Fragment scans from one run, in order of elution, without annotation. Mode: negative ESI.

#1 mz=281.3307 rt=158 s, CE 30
198.055(100)

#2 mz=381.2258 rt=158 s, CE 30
283.254(11)
282.250(8)
281.247(100)
98.970(66)
78.964(4)

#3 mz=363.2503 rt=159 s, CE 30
363.250(18)
281.247(100)

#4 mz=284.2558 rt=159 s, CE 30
284.257(100)
215.249(1)
197.718(1)
197.696(2)
71.063(1)

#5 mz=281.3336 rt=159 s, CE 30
70.310(100)

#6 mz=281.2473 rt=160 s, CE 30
281.247(100)
199.510(1)

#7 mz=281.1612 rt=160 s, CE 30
197.919(100)

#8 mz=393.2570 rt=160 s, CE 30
304.214(36)
197.935(100)
197.915(55)
111.839(29)

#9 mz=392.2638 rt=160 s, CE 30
332.268(100)
244.614(60)
243.711(60)

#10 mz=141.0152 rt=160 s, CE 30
141.019(94)
110.386(83)
102.436(75)
98.954(100)
95.409(80)
88.953(85)

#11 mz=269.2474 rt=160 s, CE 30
269.247(100)
269.177(1)

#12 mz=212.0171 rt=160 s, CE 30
156.011(21)
148.112(100)
146.096(50)
141.000(40)
136.042(23)
134.026(5)
92.049(32)

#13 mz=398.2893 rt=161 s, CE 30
304.221(83)
255.906(100)
180.154(64)
177.794(70)
165.879(60)
90.958(66)

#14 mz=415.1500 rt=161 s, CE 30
405.333(78)
258.245(82)
230.339(100)
193.380(83)
149.705(78)
120.952(74)
77.239(76)

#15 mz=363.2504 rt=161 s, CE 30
363.250(19)
281.247(100)

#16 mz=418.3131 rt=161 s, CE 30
304.207(100)
242.872(57)
178.091(83)
177.985(59)
77.954(62)
70.982(67)

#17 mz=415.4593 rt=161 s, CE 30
358.535(16)
276.784(14)
197.707(100)
197.691(16)
192.830(14)
176.999(15)
115.749(14)
113.637(13)
109.571(14)
87.417(14)
81.269(15)

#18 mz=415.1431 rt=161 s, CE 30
231.919(83)
203.143(100)
203.124(93)
175.797(87)

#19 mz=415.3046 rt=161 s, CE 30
335.682(20)
198.101(100)
158.997(17)
149.843(19)

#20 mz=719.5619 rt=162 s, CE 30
719.563(4)
282.251(5)
281.247(100)

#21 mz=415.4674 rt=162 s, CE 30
389.243(84)
342.231(80)
294.776(100)
215.011(74)
154.997(77)

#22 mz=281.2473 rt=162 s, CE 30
281.247(100)
197.838(1)

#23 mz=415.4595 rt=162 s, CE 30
166.374(89)
149.313(95)
107.122(100)
92.865(96)
77.032(90)

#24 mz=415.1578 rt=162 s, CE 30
304.216(29)
197.915(100)
191.894(19)
93.584(19)
74.231(20)
71.527(20)

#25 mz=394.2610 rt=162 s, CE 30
283.909(60)
281.957(60)
201.621(100)
73.951(51)

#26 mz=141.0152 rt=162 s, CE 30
141.019(100)
130.651(65)
118.452(55)
113.327(52)
108.396(60)
94.707(55)
83.753(50)
75.565(51)
71.392(47)

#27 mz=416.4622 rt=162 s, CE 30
288.473(73)
282.085(66)
277.115(81)
203.137(100)

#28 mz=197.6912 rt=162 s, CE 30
155.123(67)
132.081(100)

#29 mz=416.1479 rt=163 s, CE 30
304.216(100)
260.807(17)
113.717(20)

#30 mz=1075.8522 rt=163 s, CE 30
719.562(25)
282.251(4)
281.247(100)

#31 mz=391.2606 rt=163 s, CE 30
359.444(44)
304.198(55)
197.874(100)
174.835(39)
116.097(43)
74.018(41)

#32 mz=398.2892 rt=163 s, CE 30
351.026(72)
202.920(57)
201.813(100)
142.100(51)
127.149(65)
123.889(68)
115.912(54)

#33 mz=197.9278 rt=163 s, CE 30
159.966(69)
134.096(100)
132.080(84)
83.992(63)

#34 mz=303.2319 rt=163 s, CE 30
303.232(100)
75.806(1)

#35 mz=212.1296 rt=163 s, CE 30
156.011(21)
148.112(100)
146.096(46)
141.000(32)
136.042(25)
134.026(5)
92.049(32)

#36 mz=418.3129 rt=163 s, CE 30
197.709(100)
109.341(18)

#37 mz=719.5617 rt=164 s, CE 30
719.562(4)
282.251(5)
281.247(100)

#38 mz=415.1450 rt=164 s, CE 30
247.050(25)
197.709(65)
197.688(100)
104.027(22)
74.611(23)
73.221(25)

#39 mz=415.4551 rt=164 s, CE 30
225.918(79)
213.942(67)
203.144(100)
79.871(76)

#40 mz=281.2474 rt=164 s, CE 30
281.247(100)
70.310(1)

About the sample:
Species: Homo sapiens
MS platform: Thermo Q Exactive Plus Orbitrap
Preparation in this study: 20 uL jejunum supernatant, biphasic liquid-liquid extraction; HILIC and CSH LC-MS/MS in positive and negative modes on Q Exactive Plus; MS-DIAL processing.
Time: time point 8
Material: jejunum lumen supernatant
Method: CSH, negative mode
Sample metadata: factor: Time point 8
Data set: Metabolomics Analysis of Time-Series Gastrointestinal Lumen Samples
